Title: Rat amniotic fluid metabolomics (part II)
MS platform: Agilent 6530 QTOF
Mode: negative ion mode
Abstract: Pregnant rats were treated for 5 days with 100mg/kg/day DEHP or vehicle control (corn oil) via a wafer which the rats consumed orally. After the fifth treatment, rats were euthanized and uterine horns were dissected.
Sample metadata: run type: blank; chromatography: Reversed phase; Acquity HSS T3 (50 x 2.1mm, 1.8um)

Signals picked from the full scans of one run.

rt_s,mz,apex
1580,138.895,2.1e3
1580,868.644,1.6e3
1580,899.647,8.1e3
1580,173.929,6.0e3
1580,961.616,3.7e3
1580,917.616,3.2e3
1580,889.619,2.3e3
1581,173.928,5.3e3
1581,362.944,1.4e3
1582,778.575,2.8e3
1582,665.592,2.7e3
1582,823.631,2.5e3
1582,230.875,1.4e3
1584,664.589,5.5e3
1584,679.507,1.7e3
1585,231.931,1.9e3
1586,173.957,3.4e3
1586,428.188,2.0e3
1586,977.604,1.6e3
1587,173.926,5.9e3
1587,159.947,3.2e3
1587,943.622,6.4e3
1587,915.633,3.7e3
1587,379.268,1.9e3
1587,918.634,1.5e3
1588,987.633,6.7e3
1588,993.651,4.6e3
1588,612.550,2.0e3
1589,842.667,1.5e3
1590,690.604,8.2e3
1590,983.621,1.7e3
1591,138.895,1.6e3
1593,639.521,6.6e3
1594,758.353,1.5e3
1594,339.200,4.0e3
1594,756.355,3.6e3
1595,693.443,1.5e3
1596,754.359,3.3e3
1596,284.876,2.4e3
1596,757.357,1.5e3
1598,165.897,1.8e3
1598,199.850,1.5e3
1598,203.885,1.5e3
1599,868.645,3.1e3
1599,248.964,1.5e3
1600,138.895,2.0e3
1600,289.919,1.5e3
1601,860.659,2.1e3
1602,173.929,5.7e3
1602,847.648,6.4e3
1602,987.633,4.1e3
1602,917.633,1.6e3
1603,642.561,2.1e3
1603,925.664,9.0e3
1603,943.622,3.7e3
1603,993.650,2.9e3
1603,738.534,2.1e3
1603,138.898,1.8e3
1604,915.637,2.5e3
1604,248.961,1.6e3
1604,428.187,1.5e3
1605,845.675,2.2e3
1605,128.881,1.5e3
1605,207.924,2.0e3
1606,130.878,1.5e3
1606,182.900,1.5e3
1607,764.552,1.5e3
1609,982.992,9.3e3
1609,894.661,3.3e3
1610,284.879,2.3e3
1610,781.378,1.6e3
1611,227.201,1.6e3
1612,665.536,6.4e3
1612,782.371,3.2e3
1613,776.425,1.6e3
1613,871.690,3.5e3
1613,780.375,3.3e3
1614,268.854,1.5e3
1615,284.877,2.5e3
1615,132.870,1.9e3
1618,138.896,1.4e3
1619,102.937,5.5e3
1619,835.648,2.0e3
1620,845.676,9.7e3
1620,913.662,2.6e3
1620,173.928,4.6e3
1621,859.690,2.1e3
1621,172.870,1.5e3
1622,197.809,2.0e3
1622,678.605,1.7e3
1622,668.576,4.2e3
1623,764.550,6.8e3
1625,132.868,2.1e3
1625,195.814,1.4e3
1626,165.896,2.2e3
1633,310.930,1.7e3
1633,195.812,2.0e3
1634,201.886,2.7e3
1634,132.872,1.8e3
1634,920.675,3.5e3
1635,259.871,1.8e3
1637,805.986,2.2e3
1638,195.849,1.6e3
1639,752.551,4.0e3
1639,656.575,2.3e3
1639,218.959,1.7e3
1641,249.844,2.1e3
1641,203.885,1.7e3
1643,599.320,3.0e3
1643,199.850,2.3e3
1643,158.892,1.4e3
1646,231.870,1.5e3
1647,209.834,1.5e3
1648,260.901,1.6e3
1651,682.590,4.7e3
1652,692.621,2.9e3
1655,231.870,1.5e3
1656,132.869,2.1e3
1656,218.961,1.5e3
1657,287.835,1.6e3
1658,166.924,1.8e3
1660,260.900,1.5e3
1662,201.884,2.7e3
1663,155.866,2.0e3
1664,165.895,2.1e3
1664,197.809,2.2e3
1666,849.663,2.3e3
1666,927.679,3.2e3
1667,195.812,1.9e3
1667,149.919,1.6e3
1670,260.903,1.6e3
1671,682.592,8.4e3
1672,692.621,4.0e3
1683,166.922,1.6e3
1685,792.579,1.8e3
1686,287.835,1.7e3
1688,417.240,1.6e3
1689,657.522,2.8e3
1689,249.844,1.8e3
1691,766.565,2.7e3
1694,259.871,1.7e3
1695,284.927,1.4e3
1697,896.677,1.5e3
1700,173.926,3.0e3
1706,923.696,2.1e3
1707,922.691,3.4e3
1709,173.927,3.2e3
1709,304.913,1.9e3
1711,248.962,1.9e3
1711,197.811,1.6e3
1715,197.808,1.5e3
1717,232.914,1.9e3
1723,201.885,2.9e3
1724,203.885,1.9e3
1725,199.851,2.0e3
1727,249.844,1.7e3
1728,260.901,1.5e3
1729,102.938,4.7e3
1738,260.901,1.6e3
1742,304.912,1.9e3
1752,102.933,4.7e3
1752,102.952,2.9e3
1752,780.583,7.1e3
1753,684.608,3.5e3
1753,694.638,2.3e3
1754,781.586,3.8e3
1754,232.913,1.5e3
1755,203.886,1.9e3
1756,102.938,4.2e3
1765,173.927,2.7e3
1767,102.953,2.5e3
1768,102.933,3.7e3
1784,248.962,1.8e3
1787,102.939,4.7e3
1792,102.933,3.6e3
